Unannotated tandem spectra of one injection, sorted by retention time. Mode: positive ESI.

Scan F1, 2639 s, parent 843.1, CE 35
|mass/charge|intensity|
|---|---|
|695.9|57|
|729.6|22|
|750.1|36|
|777.9|68|
|824.7|100|

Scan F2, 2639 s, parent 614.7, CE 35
|mass/charge|intensity|
|---|---|
|359.3|12|
|532.4|77|
|544.2|62|
|552.7|100|
|579.7|26|
|593.9|17|
|596.1|24|
|597.4|80|
|599.9|46|

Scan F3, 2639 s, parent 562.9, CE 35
|mass/charge|intensity|
|---|---|
|222.9|100|
|499.2|27|
|546.2|17|

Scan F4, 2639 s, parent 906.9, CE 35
|mass/charge|intensity|
|---|---|
|791.5|90|
|823.2|26|
|845.2|98|
|872.9|100|

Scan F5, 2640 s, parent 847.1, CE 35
|mass/charge|intensity|
|---|---|
|454.4|100|

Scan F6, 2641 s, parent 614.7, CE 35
|mass/charge|intensity|
|---|---|
|165.7|64|
|457.5|100|
|475.5|83|

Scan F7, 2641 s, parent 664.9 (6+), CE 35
|mass/charge|intensity|
|---|---|
|1922.7|51|
|1932.3|15|
|1933.7|16|
|1939.2|11|
|1953.9|14|
|1959.6|15|
|1971.4|33|
|1976.6|34|
|1985.9|13|
|1990.1|20|
|1995.0|12|
|1997.3|100|
|1998.2|18|
|1999.7|21|

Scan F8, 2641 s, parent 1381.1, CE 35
|mass/charge|intensity|
|---|---|
|553.2|69|
|1287.8|100|
|1303.3|93|

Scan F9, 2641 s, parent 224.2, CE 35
|mass/charge|intensity|
|---|---|
|116.6|3|
|183.0|100|
|200.8|6|
|203.7|3|
|206.0|9|
|207.1|36|

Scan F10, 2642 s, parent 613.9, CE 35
|mass/charge|intensity|
|---|---|
|285.6|40|
|385.1|100|
|410.1|92|
|501.1|53|
|506.9|27|
|550.1|40|
|551.5|68|
|559.2|71|
|595.9|46|

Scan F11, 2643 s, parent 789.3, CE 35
|mass/charge|intensity|
|---|---|
|560.3|100|
|771.5|26|

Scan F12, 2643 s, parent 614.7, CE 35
|mass/charge|intensity|
|---|---|
|362.4|39|
|478.8|100|
|524.9|42|
|589.9|50|

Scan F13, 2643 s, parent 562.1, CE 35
|mass/charge|intensity|
|---|---|
|413.3|100|
|544.4|49|

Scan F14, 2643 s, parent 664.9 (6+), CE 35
|mass/charge|intensity|
|---|---|
|1913.9|31|
|1942.2|24|
|1947.8|30|
|1951.8|26|
|1954.1|35|
|1955.1|36|
|1970.6|49|
|1973.8|65|
|1974.7|19|
|1975.7|23|
|1991.3|100|
|1993.4|20|
|1997.7|32|
|1998.8|83|

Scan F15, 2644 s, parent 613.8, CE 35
|mass/charge|intensity|
|---|---|
|256.5|100|
|498.9|46|
|502.5|42|

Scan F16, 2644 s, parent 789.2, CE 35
|mass/charge|intensity|
|---|---|
|648.5|56|
|733.6|60|
|759.0|57|
|771.8|100|
|780.1|66|

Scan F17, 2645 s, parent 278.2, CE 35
|mass/charge|intensity|
|---|---|
|98.9|23|
|115.1|8|
|179.0|34|
|201.0|38|
|227.3|13|
|242.6|100|
|260.1|23|
|261.1|14|

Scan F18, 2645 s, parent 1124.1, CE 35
|mass/charge|intensity|
|---|---|
|301.5|51|
|432.4|88|
|771.1|100|
|821.2|44|
|919.7|34|
|1077.6|44|

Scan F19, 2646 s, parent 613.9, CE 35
|mass/charge|intensity|
|---|---|
|295.4|33|
|464.0|47|
|469.2|46|
|520.5|100|
|595.2|39|
|596.3|41|

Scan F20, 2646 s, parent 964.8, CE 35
|mass/charge|intensity|
|---|---|
|865.0|100|

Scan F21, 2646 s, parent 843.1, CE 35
|mass/charge|intensity|
|---|---|
|313.2|35|
|516.2|21|
|779.2|100|

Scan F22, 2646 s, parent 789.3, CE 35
|mass/charge|intensity|
|---|---|
|789.3|100|

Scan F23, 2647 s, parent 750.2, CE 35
|mass/charge|intensity|
|---|---|
|386.5|13|
|474.2|7|
|712.5|100|

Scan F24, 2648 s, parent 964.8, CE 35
|mass/charge|intensity|
|---|---|
|422.6|100|
|514.0|20|
|918.9|19|

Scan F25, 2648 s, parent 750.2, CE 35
|mass/charge|intensity|
|---|---|
|685.8|44|
|696.9|54|
|733.1|100|

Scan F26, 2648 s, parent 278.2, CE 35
|mass/charge|intensity|
|---|---|
|207.3|75|
|215.1|24|
|229.3|57|
|236.2|17|
|237.9|42|
|242.8|100|
|246.8|17|

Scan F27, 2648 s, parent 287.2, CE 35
|mass/charge|intensity|
|---|---|
|114.9|52|
|178.5|23|
|241.2|91|
|245.2|77|
|249.1|100|
|256.0|88|
|269.0|39|

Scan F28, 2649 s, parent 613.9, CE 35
|mass/charge|intensity|
|---|---|
|452.9|100|

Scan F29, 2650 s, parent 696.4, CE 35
|mass/charge|intensity|
|---|---|
|180.7|12|
|443.1|10|
|573.4|8|
|591.1|12|
|679.3|100|

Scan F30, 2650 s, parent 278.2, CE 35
|mass/charge|intensity|
|---|---|
|97.1|27|
|143.1|20|
|184.8|36|
|186.9|35|
|204.1|36|
|215.0|58|
|229.1|50|
|233.3|15|
|237.1|63|
|242.7|100|
|246.1|16|
|246.9|38|
|260.0|80|
|261.2|54|

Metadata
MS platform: LTQ-FT (Thermo Fisher Scientific)
Sample: a blank or control run
Study: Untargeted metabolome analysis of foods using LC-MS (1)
